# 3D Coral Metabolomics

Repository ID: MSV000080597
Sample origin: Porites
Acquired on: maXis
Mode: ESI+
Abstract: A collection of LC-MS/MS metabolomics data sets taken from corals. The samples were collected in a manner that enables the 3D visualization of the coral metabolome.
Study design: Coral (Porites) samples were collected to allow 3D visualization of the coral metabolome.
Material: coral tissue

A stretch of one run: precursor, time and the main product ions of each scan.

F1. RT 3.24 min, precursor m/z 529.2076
strong (>30%): 321.1194 338.1444
medium (5-30%): 121.0603 261.1031 263.1093 265.1284 292.1467 322.1234 395.1769 484.1824

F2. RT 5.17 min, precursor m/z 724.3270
strong (>30%): 427.0607 445.0744
medium (5-30%): 129.0426 283.0113 297.9237 365.1170 428.0589 446.0731 447.0848 724.3182

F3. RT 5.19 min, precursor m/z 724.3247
strong (>30%): 427.0593 445.0684
medium (5-30%): 283.0160 347.9596 352.9120 428.0541 429.1547 446.0719 486.0747 495.0474

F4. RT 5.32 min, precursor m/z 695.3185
strong (>30%): 695.3234
medium (5-30%): 105.0597 111.0313 138.0472 138.9831 347.0402 351.9083 364.0714 367.0740 414.0089

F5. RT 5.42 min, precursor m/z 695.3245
strong (>30%): 695.3216
medium (5-30%): 147.1091 259.2003 533.2687 534.2669
weak (<5%): 135.1128 257.1863 337.0970 356.1533 591.5625

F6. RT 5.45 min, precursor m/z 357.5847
strong (>30%): 191.1042 276.1562
medium (5-30%): 125.0253 149.0470 163.0641 173.1149 259.1509 277.1596 296.9760 339.1351

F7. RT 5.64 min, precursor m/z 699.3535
strong (>30%): 697.3354 699.3510
medium (5-30%): 104.0939 171.1072 307.8246 320.2095 365.1036 534.0669 537.3052 572.8049

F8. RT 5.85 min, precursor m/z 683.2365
strong (>30%): 364.0555 683.2390
medium (5-30%): 305.0729 362.0912 365.0601 366.0546 408.0815 409.0894 493.1338 511.3138

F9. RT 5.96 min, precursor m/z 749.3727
strong (>30%): 749.3693
medium (5-30%): 135.0761 209.0785 255.1411 261.0042 428.7027 430.6971 454.1726 587.3069 647.1550

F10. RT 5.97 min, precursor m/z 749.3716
strong (>30%): 749.3712
medium (5-30%): 122.0953 133.0597 146.9745 266.1389 312.2378 337.1107 398.8977 463.2368 588.3216

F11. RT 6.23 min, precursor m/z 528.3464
strong (>30%): 168.0698
medium (5-30%): 97.9797 115.0238 150.0604 169.0722 216.8569 235.9253 330.2653 409.2192 528.3398

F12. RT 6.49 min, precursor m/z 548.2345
strong (>30%): 344.1926 345.1945 346.1920 362.1994 371.1600
medium (5-30%): 254.8169 264.2654 347.1916 372.1753 404.7944

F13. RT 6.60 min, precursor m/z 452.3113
strong (>30%): 280.2954
medium (5-30%): 82.0505 96.0762 98.0883 155.0019 184.0381 222.1214 281.3030 282.3064 298.3013

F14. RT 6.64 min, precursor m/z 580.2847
strong (>30%): 301.1357 302.1439 353.2624
medium (5-30%): 129.0970 213.9788 230.9843 245.0727 248.9983 266.9986 354.2660

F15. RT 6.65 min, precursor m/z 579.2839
strong (>30%): 301.1378 353.2645
medium (5-30%): 230.9893 241.2746 302.1395 313.2692 341.0393 354.2655 395.2796 579.2778

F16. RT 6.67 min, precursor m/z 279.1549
strong (>30%): 149.0147
medium (5-30%): 121.0187 136.0760 150.0168
weak (<5%): 83.0495 97.0139 123.0306 132.0777 205.0981 239.0810

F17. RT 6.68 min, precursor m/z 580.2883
strong (>30%): 301.1383 353.2705
medium (5-30%): 95.0714 124.9899 216.0953 219.9463 248.9977 302.1385 459.1340 547.0406

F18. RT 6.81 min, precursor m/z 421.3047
strong (>30%): 221.1232
medium (5-30%): 114.0793 126.0632 152.0267 153.0267 170.0323 190.1311 204.0961 221.1528 222.1171

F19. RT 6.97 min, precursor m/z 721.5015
strong (>30%): 355.2217 371.2527 372.2610 389.2629
medium (5-30%): 356.2251 371.1655 373.2564 378.6700 389.3256 390.2667

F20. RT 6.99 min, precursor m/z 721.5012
strong (>30%): 371.1552 371.2524 372.2578 389.2635
medium (5-30%): 181.0996 345.9674 355.2265 357.1825 375.2493 393.2370

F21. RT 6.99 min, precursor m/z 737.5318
strong (>30%): 371.2530 389.2646
medium (5-30%): 333.1982 361.2326 371.1661 372.2636 387.2113 390.2643 510.3050 526.2639

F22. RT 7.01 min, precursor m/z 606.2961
strong (>30%): 104.0954 184.0649 240.0949 258.1064 492.3450 493.3477
medium (5-30%): 241.0974 272.1216 449.2400 572.2692

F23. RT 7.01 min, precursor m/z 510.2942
strong (>30%): 167.9717 449.2395 510.2881
medium (5-30%): 124.9288 142.9398 226.0107 365.3396 450.2396 467.2437 508.4195

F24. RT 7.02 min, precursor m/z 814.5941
strong (>30%): 349.2700 466.3250
medium (5-30%): 168.0295 312.3247 350.2747 443.2886 445.2677 488.3152 489.3199 510.2972

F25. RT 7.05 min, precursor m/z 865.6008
strong (>30%): 443.2860 444.2888 445.3023
medium (5-30%): 446.3032
weak (<5%): 229.1593 411.2993 442.2496 510.2928 645.1983 741.9080

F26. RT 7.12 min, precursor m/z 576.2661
strong (>30%): 372.2232 374.2209
medium (5-30%): 111.1041 216.0582 280.2928 292.3034 373.2271 375.2218 390.2365 392.2348

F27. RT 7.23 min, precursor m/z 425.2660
strong (>30%): 166.0789 223.1406 224.1257 425.2625
medium (5-30%): 136.0366 138.0838 140.0979 154.0428 172.0506 224.1443

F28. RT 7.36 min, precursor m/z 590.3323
strong (>30%): 104.0937 473.3004 474.3056 532.3707 533.3767
medium (5-30%): 306.3167 324.3202 406.2469 475.2968 478.3285

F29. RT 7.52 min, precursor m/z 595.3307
strong (>30%): 551.3052 577.3158 595.3290
medium (5-30%): 147.0058 473.2245 485.4931 492.3234 552.3616 578.3198 579.3176

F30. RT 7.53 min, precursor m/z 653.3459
strong (>30%): 635.3369 653.3462
medium (5-30%): 211.1422 285.1511 317.1919 433.2377 473.3000 575.3093 576.3198 593.3315

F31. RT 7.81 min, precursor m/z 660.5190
strong (>30%): 660.5221
medium (5-30%): 48.0395 119.0761 144.0918 163.1414 177.1552 190.0685 191.1801 297.2052 485.1385

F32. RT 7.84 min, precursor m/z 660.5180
strong (>30%): 660.5154
medium (5-30%): 85.0115 111.0733 130.1721 157.0890 185.1264 195.1661 280.9885 297.2018 385.2666

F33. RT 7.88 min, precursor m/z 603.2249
strong (>30%): 498.2068 499.2108 527.2034 603.2219
medium (5-30%): 471.2111 500.2207 521.1954 528.2170 543.1985 545.2172

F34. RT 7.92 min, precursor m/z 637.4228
strong (>30%): 637.4207
medium (5-30%): 142.9367 181.0355 254.1039 261.0556 261.1616 295.1635 559.2535 560.2445 619.2523

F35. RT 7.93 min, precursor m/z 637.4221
strong (>30%): 637.4202
medium (5-30%): 108.0766 159.0661 275.1611 295.1641 349.2176 403.2763 559.2326 560.2455 561.2665

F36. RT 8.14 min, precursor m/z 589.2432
strong (>30%): 589.2424
medium (5-30%): 166.1306 229.2858 349.0876 417.8768 445.3040 485.2365 529.2197 530.2253 533.2646

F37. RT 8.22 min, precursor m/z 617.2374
strong (>30%): 543.2026 617.2419
medium (5-30%): 482.2064 498.2023 499.2043 526.1906 529.1807 544.2097 545.2204 579.3622

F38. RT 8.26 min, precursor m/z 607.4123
strong (>30%): 607.4114
medium (5-30%): 106.0361 178.0362 202.0699 377.2343 435.2012 497.2738 516.3519 523.3906 545.2568

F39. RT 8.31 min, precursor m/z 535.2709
strong (>30%): 535.2703
medium (5-30%): 267.0975 282.2798 434.2399 435.2451 436.2599 447.2188 507.2731 508.2748 533.3873

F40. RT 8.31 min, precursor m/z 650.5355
strong (>30%): 650.5350
medium (5-30%): 97.0530 145.0525 148.1141 165.1578 189.1577 207.1705 211.0981 337.1049 473.2929

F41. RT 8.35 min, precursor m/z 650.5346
strong (>30%): 650.5339
medium (5-30%): 97.0913 109.0927 123.0703 165.1532 187.0574 207.1729 208.1652 368.2788 537.6108

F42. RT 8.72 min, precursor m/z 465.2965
strong (>30%): 140.9855 197.0150
medium (5-30%): 98.9701 107.9590 109.0939 122.9745 141.0180 172.0189 198.0229 217.0051

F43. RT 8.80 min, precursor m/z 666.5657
strong (>30%): 297.2023 666.5657
medium (5-30%): 85.0307 87.9706 108.0911 144.0917 185.0752 254.8172 437.2936 604.4549

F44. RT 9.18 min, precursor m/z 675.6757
strong (>30%): 337.1048 338.3381
medium (5-30%): 121.0962 219.1983 256.8237 303.3005 321.3120 338.1064 339.3445 340.3415

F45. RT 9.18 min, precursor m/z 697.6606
strong (>30%): 360.3224 423.2146
medium (5-30%): 107.0623 307.1805 361.3206 385.1503 402.7261 524.1735 592.8315 623.1099

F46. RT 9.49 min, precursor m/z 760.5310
strong (>30%): 490.6553 760.5295
medium (5-30%): 82.9290 432.6929 434.6857 436.6810 448.9636 492.6553 546.6046 589.5003

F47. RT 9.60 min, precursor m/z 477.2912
strong (>30%): 82.9336 140.8905 216.9202 226.2499 253.0388 277.1070 309.0995 331.0862 363.1660 423.2280

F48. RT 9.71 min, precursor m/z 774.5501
strong (>30%): 774.5482
medium (5-30%): 115.0751 133.0878 254.8225 289.1274 337.0957 361.1684 423.2245 476.2688 509.7331

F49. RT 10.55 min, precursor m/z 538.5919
strong (>30%): 262.2486 263.2515 282.3096 538.5920
medium (5-30%): 268.2917 280.2576 282.2757 286.3037 299.3105 520.5786

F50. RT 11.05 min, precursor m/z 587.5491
strong (>30%): 587.5471
medium (5-30%): 80.9343 146.9939 162.9866 219.0748 269.8620 411.1997 439.2378 468.9707 469.0051

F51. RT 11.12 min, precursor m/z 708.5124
strong (>30%): 495.2646 551.3285 552.3321 607.3923 608.3952 663.4576 664.4551
medium (5-30%): 258.8124 496.2695 665.4556

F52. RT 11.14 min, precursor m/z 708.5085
strong (>30%): 495.2661 551.3282 607.3875 608.3934 663.4500 664.4594
medium (5-30%): 211.0399 367.7823 496.2642 552.3323

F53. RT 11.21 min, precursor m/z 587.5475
strong (>30%): 587.5469
medium (5-30%): 196.8596 200.9416 219.0574 251.1281 265.1123 295.1967 311.1377 519.0035 585.4168

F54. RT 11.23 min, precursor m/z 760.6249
strong (>30%): 256.8153 428.6970 430.6955 432.6877 488.6529 490.6506 492.6502 546.6113 548.6133 550.6091

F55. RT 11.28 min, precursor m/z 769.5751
strong (>30%): 256.8179 370.7451 372.7321 428.7001 430.6992 432.6945 488.6540 546.6138 550.6127 552.6026

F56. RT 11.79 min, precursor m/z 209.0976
strong (>30%): 150.0571
medium (5-30%): 83.0463 98.0309 107.0470 108.9610 124.0805 131.0470 137.0727 148.0738 151.0611

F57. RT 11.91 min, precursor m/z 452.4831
strong (>30%): 452.4782
medium (5-30%): 104.9863 114.0408 159.1111 200.1927 228.2273 229.2435 256.2589 278.1565 433.2537

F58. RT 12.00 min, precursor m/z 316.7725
strong (>30%): 80.9331 107.0494 149.0562 196.8639 216.0798 237.1058 238.1005 256.1111 256.1411 315.1825

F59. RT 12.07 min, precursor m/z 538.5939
strong (>30%): 538.5951
medium (5-30%): 97.0908 222.9056 256.8185 282.2761 282.3125 284.2755 286.3095 299.3031 312.3109

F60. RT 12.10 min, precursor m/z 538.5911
strong (>30%): 538.5943
medium (5-30%): 196.8635 239.7460 255.0559 282.2763 283.2731 283.3158 286.3081 305.0803 520.5872

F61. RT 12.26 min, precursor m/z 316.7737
strong (>30%): 80.9324 103.0016 140.8937 192.1046 204.0612 213.1045 238.1136 239.1639 273.1731 278.1430

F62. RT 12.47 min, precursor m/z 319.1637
strong (>30%): 319.1638
medium (5-30%): 80.9330 107.0498 196.1066 213.1053 215.1231 238.1013 239.0869 261.1195 263.1084

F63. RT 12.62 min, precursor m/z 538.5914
strong (>30%): 282.2747 282.3130 299.3004 538.5903
medium (5-30%): 274.8911 281.2912 283.2731 294.0530 520.5783 521.5795

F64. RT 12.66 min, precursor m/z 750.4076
strong (>30%): 430.6971 709.3813 710.3897 711.3807
medium (5-30%): 254.8206 376.7312 432.6924 434.6900 488.6550 712.3844

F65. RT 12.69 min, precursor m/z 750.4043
strong (>30%): 374.7278 428.6993 430.6970 709.3816 710.3806 711.3809 712.3831
medium (5-30%): 198.8527 427.7382 486.6670

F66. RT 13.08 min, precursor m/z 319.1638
strong (>30%): 213.1082 237.1055 319.1640
medium (5-30%): 214.1104 236.0992 236.1244 238.1095 261.1426 276.1195 277.1362

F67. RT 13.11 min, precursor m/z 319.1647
strong (>30%): 213.1100 319.1640
medium (5-30%): 107.0496 212.1003 214.1099 225.1069 237.1099 261.1218 278.1353 302.1400

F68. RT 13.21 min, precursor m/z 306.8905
strong (>30%): 207.1179 249.1357
medium (5-30%): 90.9633 121.0627 150.0584 165.1058 166.8745 178.0945 190.0900 260.9848

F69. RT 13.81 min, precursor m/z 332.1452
strong (>30%): 105.0202 149.0510
medium (5-30%): 97.9817 136.0807 140.9896 150.0497 151.0879 169.0904 229.9516 235.8797
